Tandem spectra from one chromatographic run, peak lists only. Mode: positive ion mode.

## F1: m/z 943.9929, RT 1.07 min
tall [above 50% of base peak] at m/z 943.9820.
short [below 15%] at m/z 789.8599,663.3589,646.7360,535.2524,505.8811,495.7611,445.2484,416.9810,233.0923.

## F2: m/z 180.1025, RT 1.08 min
tall [above 50% of base peak] at m/z 180.1046,105.0764.
medium [15-50%] at m/z 159.9740,153.0914,106.0613,105.0346.
short [below 15%] at m/z 139.9670.

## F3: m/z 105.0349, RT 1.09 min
tall [above 50% of base peak] at m/z 105.0728,105.0350.
medium [15-50%] at m/z 105.2175.
short [below 15%] at m/z 105.5191.

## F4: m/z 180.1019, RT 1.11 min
tall [above 50% of base peak] at m/z 180.1042,105.0737.

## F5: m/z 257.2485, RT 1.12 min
tall [above 50% of base peak] at m/z 257.2512.
medium [15-50%] at m/z 247.0747,239.1212,238.2285,209.0926,178.9898,163.0841,163.0311,121.0938,103.0780.

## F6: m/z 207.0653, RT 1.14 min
tall [above 50% of base peak] at m/z 105.0317.
medium [15-50%] at m/z 185.0836,161.0564,143.0393,119.0825.

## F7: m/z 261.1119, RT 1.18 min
tall [above 50% of base peak] at m/z 261.1101.
short [below 15%] at m/z 237.0121,232.9996,228.1192,219.0865,201.0376,190.1224,171.0917,111.0797,111.0166.

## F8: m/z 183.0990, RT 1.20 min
tall [above 50% of base peak] at m/z 183.0992.
medium [15-50%] at m/z 177.9804,159.9687.
short [below 15%] at m/z 160.0688,155.0607,123.0347,95.0772.

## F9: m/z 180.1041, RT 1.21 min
tall [above 50% of base peak] at m/z 180.1043.
medium [15-50%] at m/z 105.0697.
short [below 15%] at m/z 177.1681,134.0925.

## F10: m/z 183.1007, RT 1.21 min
tall [above 50% of base peak] at m/z 183.0986.
medium [15-50%] at m/z 159.9643.
short [below 15%] at m/z 177.9781,165.0975,165.0263,136.0462,125.9612,102.9607,97.9682,91.0545.

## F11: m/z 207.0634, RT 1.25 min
tall [above 50% of base peak] at m/z 197.0072,189.0791,142.1241,109.0357,105.0312.

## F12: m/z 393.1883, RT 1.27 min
tall [above 50% of base peak] at m/z 233.0757.
medium [15-50%] at m/z 329.1834,261.1178,183.1032,183.0780.
short [below 15%] at m/z 235.9348,235.0833,235.0669,234.0849,195.1253.

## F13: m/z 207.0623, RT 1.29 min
tall [above 50% of base peak] at m/z 207.0655.
medium [15-50%] at m/z 189.0739,106.0390,105.0369.
short [below 15%] at m/z 196.9563,165.1342,79.0946.

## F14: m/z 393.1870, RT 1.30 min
tall [above 50% of base peak] at m/z 233.0807.
medium [15-50%] at m/z 234.0914,233.0430,183.1014.
short [below 15%] at m/z 283.1313,273.1166,225.0767,193.0858,191.0846,125.1307.

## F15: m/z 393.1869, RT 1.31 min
tall [above 50% of base peak] at m/z 233.0804.
short [below 15%] at m/z 377.3025,293.0470,235.0614,235.0319,233.0305,223.0956,219.0561,217.0793,183.1031.

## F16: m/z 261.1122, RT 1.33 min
tall [above 50% of base peak] at m/z 261.1093.
short [below 15%] at m/z 258.8329,243.1655,242.0072,221.9479,217.0730,212.1184,183.1162,143.0912,107.0857.

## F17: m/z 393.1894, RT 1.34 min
tall [above 50% of base peak] at m/z 233.0807.
short [below 15%] at m/z 337.1140,337.0650,314.1500,309.9500,283.1724,256.0790,234.0845,233.1123,183.1057.

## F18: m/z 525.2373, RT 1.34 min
tall [above 50% of base peak] at m/z 365.1209.
medium [15-50%] at m/z 366.1319,365.0782,337.1057.
short [below 15%] at m/z 481.3140,461.0511,365.0289,353.0965,282.9684,243.0999.

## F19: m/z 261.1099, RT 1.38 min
tall [above 50% of base peak] at m/z 245.0531,231.0477,205.9798,180.9789,143.1111,143.0929,139.0012.

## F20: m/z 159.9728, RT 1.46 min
tall [above 50% of base peak] at m/z 141.0975.
medium [15-50%] at m/z 159.9715,143.1079,141.0446,114.0937,99.0849.
short [below 15%] at m/z 141.1463.

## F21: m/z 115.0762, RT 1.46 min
tall [above 50% of base peak] at m/z 115.0795.
medium [15-50%] at m/z 97.0527.
short [below 15%] at m/z 91.3003.

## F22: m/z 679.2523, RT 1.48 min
tall [above 50% of base peak] at m/z 365.1310,337.1043.
medium [15-50%] at m/z 366.1440.
short [below 15%] at m/z 367.1296,365.0665,365.0063,338.1069,202.9977.

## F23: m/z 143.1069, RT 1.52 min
tall [above 50% of base peak] at m/z 143.1089.
medium [15-50%] at m/z 125.0889,107.0912,98.0759.
short [below 15%] at m/z 126.1062,97.1031,85.0632,84.9603.

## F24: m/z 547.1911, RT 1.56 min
tall [above 50% of base peak] at m/z 337.1068.
medium [15-50%] at m/z 338.1062,233.0771.
short [below 15%] at m/z 339.1149.

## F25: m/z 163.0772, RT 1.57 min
tall [above 50% of base peak] at m/z 163.0744,105.0378.
short [below 15%] at m/z 98.9819.

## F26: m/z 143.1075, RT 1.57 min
tall [above 50% of base peak] at m/z 143.1089.
medium [15-50%] at m/z 125.0960.
short [below 15%] at m/z 98.1971.

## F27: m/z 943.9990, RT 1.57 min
tall [above 50% of base peak] at m/z 943.9921.
short [below 15%] at m/z 932.6802,928.2776,752.1517,722.0955,669.1279,545.0347,456.1570,341.8401,337.0970.

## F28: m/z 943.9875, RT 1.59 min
tall [above 50% of base peak] at m/z 942.3260,941.7281,643.1536,629.2036,545.9627,536.3391,489.0688,301.9750,301.2009,217.0448.

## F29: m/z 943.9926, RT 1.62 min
tall [above 50% of base peak] at m/z 943.9867.
short [below 15%] at m/z 902.0007,770.9565,711.2045,651.0272,621.9399,565.9368,433.9551,411.1315,269.1492.

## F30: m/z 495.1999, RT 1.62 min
tall [above 50% of base peak] at m/z 337.1075.
medium [15-50%] at m/z 338.1123,337.0322.
short [below 15%] at m/z 356.1995,339.1184,338.0238,337.2784,259.0587,157.0801,143.1118.

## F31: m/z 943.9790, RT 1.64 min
tall [above 50% of base peak] at m/z 698.8447,538.9203,427.1488,390.9820,295.0536,267.1243.
medium [15-50%] at m/z 622.6044,583.0618,392.4272,93.9745.

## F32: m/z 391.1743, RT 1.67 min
tall [above 50% of base peak] at m/z 233.0764.
medium [15-50%] at m/z 234.0832.
short [below 15%] at m/z 357.1422,303.1020,263.0794,233.0079,223.0679,220.0711,195.0580,181.0773.

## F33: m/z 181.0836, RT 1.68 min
tall [above 50% of base peak] at m/z 181.0835.
short [below 15%] at m/z 159.9565,157.9713,139.0688,117.1384,112.9575,93.0643.

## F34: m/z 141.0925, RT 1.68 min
tall [above 50% of base peak] at m/z 141.0915.
medium [15-50%] at m/z 123.0803,97.0637.
short [below 15%] at m/z 113.0815,106.9399,97.9744,95.0880.

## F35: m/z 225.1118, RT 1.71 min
tall [above 50% of base peak] at m/z 225.1154.
medium [15-50%] at m/z 105.0348.
short [below 15%] at m/z 221.0287,214.9464,209.0654,192.0668,167.0950,139.1094,111.0835,106.0351.

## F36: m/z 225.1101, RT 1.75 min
tall [above 50% of base peak] at m/z 225.1139.
short [below 15%] at m/z 223.0327,211.1019,207.1485,181.1060,173.1279,168.1298,163.0460,124.0611,109.1000.

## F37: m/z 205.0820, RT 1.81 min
tall [above 50% of base peak] at m/z 205.0816.
medium [15-50%] at m/z 197.0148,191.1007,158.0631.
short [below 15%] at m/z 170.0509,158.1472.

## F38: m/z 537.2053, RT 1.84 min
tall [above 50% of base peak] at m/z 337.1013.
medium [15-50%] at m/z 338.1041.
short [below 15%] at m/z 365.1412,303.0777,245.0441,225.1078,190.0558.

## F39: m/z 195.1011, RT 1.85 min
tall [above 50% of base peak] at m/z 195.0995.
short [below 15%] at m/z 183.8076,180.1609,165.0097,159.1200,134.0956,108.0845,99.0768.

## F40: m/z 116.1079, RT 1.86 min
tall [above 50% of base peak] at m/z 116.1084.
short [below 15%] at m/z 98.0629.

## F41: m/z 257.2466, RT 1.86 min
tall [above 50% of base peak] at m/z 257.2448.
short [below 15%] at m/z 241.1066,229.1032,229.0484,203.0553,188.9586,163.0672,117.0930,105.0730,93.0721.

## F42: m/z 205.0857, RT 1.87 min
tall [above 50% of base peak] at m/z 205.0826.
medium [15-50%] at m/z 181.0909,170.0889,169.0913,151.0815,137.0429,105.0724,95.0785.
short [below 15%] at m/z 188.0617,164.0288.

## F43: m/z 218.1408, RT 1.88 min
tall [above 50% of base peak] at m/z 201.1106,183.1010.
medium [15-50%] at m/z 195.0488,185.0996,184.1062,155.1072,105.0372.
short [below 15%] at m/z 214.9948,183.0719,144.0861.

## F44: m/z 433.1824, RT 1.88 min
tall [above 50% of base peak] at m/z 233.0754.
medium [15-50%] at m/z 234.0792,225.1112,223.1004.
short [below 15%] at m/z 391.1648,365.1237,321.1278,310.0249,261.0549,223.0484.

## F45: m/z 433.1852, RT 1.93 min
tall [above 50% of base peak] at m/z 233.0813.
medium [15-50%] at m/z 233.0496.
short [below 15%] at m/z 271.1136,261.1102,235.0877,234.0466,233.0226,225.1078,223.1004,215.0929.

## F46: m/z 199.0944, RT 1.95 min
tall [above 50% of base peak] at m/z 199.0915.
short [below 15%] at m/z 183.0513,181.0860,165.0878,163.0131,155.0965,109.1041,105.0350,99.0450,95.0863.

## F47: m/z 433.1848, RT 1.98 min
tall [above 50% of base peak] at m/z 233.0743.
medium [15-50%] at m/z 234.0852,223.0914.
short [below 15%] at m/z 386.0539,385.1011,262.0736,231.1389,225.0813,219.0585,183.0987.

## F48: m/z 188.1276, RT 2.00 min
tall [above 50% of base peak] at m/z 172.1331,142.1193.
medium [15-50%] at m/z 171.0980,169.0791,130.1129,115.1106,113.0942,112.1158,109.0242,99.0884.

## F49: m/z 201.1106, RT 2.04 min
tall [above 50% of base peak] at m/z 201.1069.
medium [15-50%] at m/z 184.1322,184.0748,183.0979,163.0214,158.9598,158.1528,156.1339,123.1014,101.0622.

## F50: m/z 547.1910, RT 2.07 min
tall [above 50% of base peak] at m/z 337.1020.
medium [15-50%] at m/z 338.1078,233.0806.
short [below 15%] at m/z 387.1404,339.1143,303.0900,234.0876.

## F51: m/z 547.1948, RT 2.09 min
tall [above 50% of base peak] at m/z 337.1079.
medium [15-50%] at m/z 338.1095.
short [below 15%] at m/z 435.1340,343.0855,338.0749,337.0352,235.0977,233.0694.

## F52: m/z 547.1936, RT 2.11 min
tall [above 50% of base peak] at m/z 337.1075.
medium [15-50%] at m/z 338.1137,303.0888,233.0754.
short [below 15%] at m/z 435.1256,337.0128,304.1011,204.1563.

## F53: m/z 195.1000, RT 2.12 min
tall [above 50% of base peak] at m/z 195.0979.
medium [15-50%] at m/z 190.9908,119.0932.

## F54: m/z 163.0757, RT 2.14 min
tall [above 50% of base peak] at m/z 105.0387.
medium [15-50%] at m/z 105.0172,99.0729.
short [below 15%] at m/z 117.0724.

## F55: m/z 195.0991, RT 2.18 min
tall [above 50% of base peak] at m/z 195.0986.
medium [15-50%] at m/z 179.0655,177.0757,91.0550.
short [below 15%] at m/z 191.0636,149.0909,119.8751,113.0588.

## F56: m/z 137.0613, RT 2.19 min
tall [above 50% of base peak] at m/z 137.0613.
medium [15-50%] at m/z 120.0400,119.0873,105.0578.

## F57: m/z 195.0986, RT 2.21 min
tall [above 50% of base peak] at m/z 195.0982.
medium [15-50%] at m/z 180.0922,179.0698.
short [below 15%] at m/z 179.0458,177.1257,165.0750,149.8903,125.0619.

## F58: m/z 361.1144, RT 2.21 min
tall [above 50% of base peak] at m/z 181.0520.
medium [15-50%] at m/z 359.2206,167.0668,164.0729,163.0790,105.0367.
short [below 15%] at m/z 343.1634,174.1489,158.0535,156.1361.

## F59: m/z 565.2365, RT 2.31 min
tall [above 50% of base peak] at m/z 251.1240.
medium [15-50%] at m/z 337.1044.
short [below 15%] at m/z 435.1203,365.1204,338.1111,304.0881,303.0871,252.1180,251.0107.

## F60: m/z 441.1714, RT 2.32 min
tall [above 50% of base peak] at m/z 441.1670.
medium [15-50%] at m/z 233.0762.
short [below 15%] at m/z 439.1933,421.3754,251.1298,240.0992,221.0803,209.1123,203.0446,187.0947.

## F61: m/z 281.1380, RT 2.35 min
tall [above 50% of base peak] at m/z 281.1404.
medium [15-50%] at m/z 279.1893,265.2155,263.0862,247.2370,229.0446,217.0918,201.1574,183.0970,119.0900.

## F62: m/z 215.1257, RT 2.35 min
tall [above 50% of base peak] at m/z 102.0572.
medium [15-50%] at m/z 181.0871,181.0555,171.1052,170.0592,161.0587,137.0998,107.0750.
short [below 15%] at m/z 137.0306,133.0959.

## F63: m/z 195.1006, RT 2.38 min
tall [above 50% of base peak] at m/z 195.0990.
short [below 15%] at m/z 189.0281,179.0180,167.0803,152.1934,150.9002,142.9201,136.1180,127.0375,107.0577.

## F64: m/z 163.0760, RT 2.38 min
tall [above 50% of base peak] at m/z 163.0784.
medium [15-50%] at m/z 105.0354.
short [below 15%] at m/z 131.0574,105.0751,104.0403.

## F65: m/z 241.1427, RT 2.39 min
tall [above 50% of base peak] at m/z 205.1191.
medium [15-50%] at m/z 223.1802,222.1367,198.0796,183.0947,171.0925,164.0753,163.1003,126.0369,99.0822.

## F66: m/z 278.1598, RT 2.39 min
tall [above 50% of base peak] at m/z 278.1607.
short [below 15%] at m/z 211.1347,200.1570,184.1176,173.1398,124.0957,118.0474,118.0287,114.1284,105.0319.

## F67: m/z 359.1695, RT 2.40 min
tall [above 50% of base peak] at m/z 170.0926,163.0808.
medium [15-50%] at m/z 357.1915,238.0860.
short [below 15%] at m/z 343.1420,291.1745,238.0567,183.1048,171.0451,105.0334.

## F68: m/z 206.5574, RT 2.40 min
tall [above 50% of base peak] at m/z 189.0973,162.0101,159.1015,148.0729,143.9960,141.0821,136.0739,103.0550,102.0492,95.0867.

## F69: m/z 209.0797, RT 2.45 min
tall [above 50% of base peak] at m/z 209.0771.
medium [15-50%] at m/z 190.0842.
short [below 15%] at m/z 193.1259,191.0969,173.1307,166.0875,149.0616,120.0852,91.0612,90.0553.

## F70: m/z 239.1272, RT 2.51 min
tall [above 50% of base peak] at m/z 239.1311,163.0766.
medium [15-50%] at m/z 221.1642,221.1069,165.0946,141.0400,107.0887.
short [below 15%] at m/z 223.1392,125.0909,99.0734.

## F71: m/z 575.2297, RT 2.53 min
tall [above 50% of base peak] at m/z 365.1327,337.1066.
medium [15-50%] at m/z 366.1316,365.0751,343.1015,283.1447,261.1052,181.0538.
short [below 15%] at m/z 478.0825,227.1655.

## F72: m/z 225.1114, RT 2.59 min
tall [above 50% of base peak] at m/z 225.1107.
short [below 15%] at m/z 207.1286,207.0960,178.0792,167.1057,151.0706,136.0916,125.0619,119.0856,99.0786.

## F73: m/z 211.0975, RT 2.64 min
tall [above 50% of base peak] at m/z 149.0614.
medium [15-50%] at m/z 105.0313.
short [below 15%] at m/z 194.0728,167.0571,165.0905,151.1202,150.0669,150.0442,133.0706,97.0327.

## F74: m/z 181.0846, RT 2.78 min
tall [above 50% of base peak] at m/z 163.1071,129.0184,123.0391,111.0776,97.9673.
medium [15-50%] at m/z 159.9253,135.1074.

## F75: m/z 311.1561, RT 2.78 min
tall [above 50% of base peak] at m/z 311.1565.
medium [15-50%] at m/z 309.1670,293.1516,251.1368.
short [below 15%] at m/z 295.1259,294.1601,283.0250,277.1134,275.1592,151.0393.

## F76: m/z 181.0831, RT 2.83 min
tall [above 50% of base peak] at m/z 181.0817.
medium [15-50%] at m/z 159.9726,158.0030,154.0804,153.0570,138.0885,136.0580,130.0414,121.0916,107.0927.

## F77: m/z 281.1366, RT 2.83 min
tall [above 50% of base peak] at m/z 265.2598,265.1475,112.0853.
medium [15-50%] at m/z 279.1237,265.0842,263.1605,209.1475,140.1496,123.0360,98.0495.

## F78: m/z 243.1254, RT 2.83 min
tall [above 50% of base peak] at m/z 243.1247,183.1010.
medium [15-50%] at m/z 241.0990,225.1491,225.1208,207.1418,207.1016,207.0839,179.1104,123.0808.

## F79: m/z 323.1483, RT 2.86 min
tall [above 50% of base peak] at m/z 323.1458.
medium [15-50%] at m/z 319.0492,306.1485,305.1406,99.0808.
short [below 15%] at m/z 287.1101,219.0069,195.1173,173.0633,119.0813.

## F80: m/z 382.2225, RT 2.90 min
tall [above 50% of base peak] at m/z 382.2235.
medium [15-50%] at m/z 380.1643,322.2065,208.0662,169.1254,121.0647.
short [below 15%] at m/z 380.2190,364.2104,347.1516,181.0721.

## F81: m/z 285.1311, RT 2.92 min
tall [above 50% of base peak] at m/z 285.1319.
short [below 15%] at m/z 283.1436,283.1201,283.0834,267.1660,267.1127,247.2413,247.1391,238.1083,123.0088.

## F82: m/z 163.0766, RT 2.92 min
tall [above 50% of base peak] at m/z 107.0706.
medium [15-50%] at m/z 101.0987,89.0572.
short [below 15%] at m/z 133.1003,131.0477,127.0728,107.0451,105.0707,105.0351,102.1027.

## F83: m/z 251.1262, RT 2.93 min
tall [above 50% of base peak] at m/z 251.1274.
short [below 15%] at m/z 241.0827,234.1498,216.9864,190.0840,188.1318,160.9518,153.1251,129.0548,113.0657.

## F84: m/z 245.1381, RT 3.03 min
tall [above 50% of base peak] at m/z 245.1350,227.1322,189.1134.
medium [15-50%] at m/z 240.9928,228.1968,227.1080,226.1182,209.0984,198.1823,186.1864.

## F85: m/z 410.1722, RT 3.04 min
tall [above 50% of base peak] at m/z 245.0935.
medium [15-50%] at m/z 410.1678,246.0926,227.0796.
short [below 15%] at m/z 393.2234,392.1655,392.1170,288.1011,210.0812,209.0626.

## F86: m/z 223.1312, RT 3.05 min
tall [above 50% of base peak] at m/z 223.1291.
short [below 15%] at m/z 208.2128,204.1484,181.1147,171.0838,166.0647,153.0872,147.0354,137.0966,99.0490.

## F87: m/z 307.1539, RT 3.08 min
tall [above 50% of base peak] at m/z 307.1509.
short [below 15%] at m/z 305.1808,305.1461,264.0833,245.0750,205.1357,203.1085,125.0947,107.0674,100.0789.

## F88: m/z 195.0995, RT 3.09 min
tall [above 50% of base peak] at m/z 195.0992.
medium [15-50%] at m/z 134.1045.
short [below 15%] at m/z 177.1409,177.0696,168.1036,155.0714,149.1303,147.1075,139.1174,99.0473.

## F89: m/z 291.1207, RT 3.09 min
tall [above 50% of base peak] at m/z 291.1207.
short [below 15%] at m/z 289.1431,274.1512,260.0555,255.1106,232.0828,213.0639,195.1076,105.0337,100.1075.

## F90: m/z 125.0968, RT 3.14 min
tall [above 50% of base peak] at m/z 125.0954,97.0921.

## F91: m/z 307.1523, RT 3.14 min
tall [above 50% of base peak] at m/z 307.1533.
short [below 15%] at m/z 305.1356,305.1028,267.0679,221.1558,173.0676,162.0772,125.0675,121.0641,111.0837.

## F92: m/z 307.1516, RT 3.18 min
tall [above 50% of base peak] at m/z 307.1516.
short [below 15%] at m/z 289.1356,289.0990,271.1574,271.0883,265.1900,243.1089,167.1081,139.0746,137.0968.

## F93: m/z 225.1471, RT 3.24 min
tall [above 50% of base peak] at m/z 209.1565,191.1127.
medium [15-50%] at m/z 209.1204,181.1770,167.0935,166.1287,150.0685,149.1014,123.1096,112.1136.

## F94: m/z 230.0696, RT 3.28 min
tall [above 50% of base peak] at m/z 230.0701,215.0217,150.0656,105.0338.
medium [15-50%] at m/z 212.1038,212.0885,197.0138,178.9978,160.9858,149.0595.

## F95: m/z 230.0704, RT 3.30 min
tall [above 50% of base peak] at m/z 105.0343.
medium [15-50%] at m/z 230.0681,215.0160,212.0998,197.0100,150.0673,149.0587,106.0354.
short [below 15%] at m/z 225.0635,160.9937.

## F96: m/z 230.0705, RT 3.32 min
tall [above 50% of base peak] at m/z 215.0255,149.0607,105.0377.
medium [15-50%] at m/z 216.0341,212.0990,212.0755,197.0097,160.9917,150.0631,139.0983.

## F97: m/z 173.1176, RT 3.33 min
tall [above 50% of base peak] at m/z 173.1198.
medium [15-50%] at m/z 156.1096,155.0994,119.0875,109.1053.
short [below 15%] at m/z 163.0645,137.0956,125.0967,112.0636,95.0743.

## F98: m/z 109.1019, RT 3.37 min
tall [above 50% of base peak] at m/z 109.1029.
short [below 15%] at m/z 100.0302.

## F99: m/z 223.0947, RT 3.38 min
tall [above 50% of base peak] at m/z 200.0491,166.0922,165.0152,147.0654,145.0510,138.0672,109.0515,107.0954,107.0369,105.0375.

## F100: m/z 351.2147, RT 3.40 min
tall [above 50% of base peak] at m/z 349.2046,349.1632,235.0972.
medium [15-50%] at m/z 335.2403,335.2223,317.2244,217.1473,217.1241,183.0997,181.0436.

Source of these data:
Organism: Homo sapiens
MS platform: maXis
Clinical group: deceased
Material: skin swab
Method: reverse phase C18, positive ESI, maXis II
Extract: 80% methanol
Treatment: decomposition of donor body outdoors
Title: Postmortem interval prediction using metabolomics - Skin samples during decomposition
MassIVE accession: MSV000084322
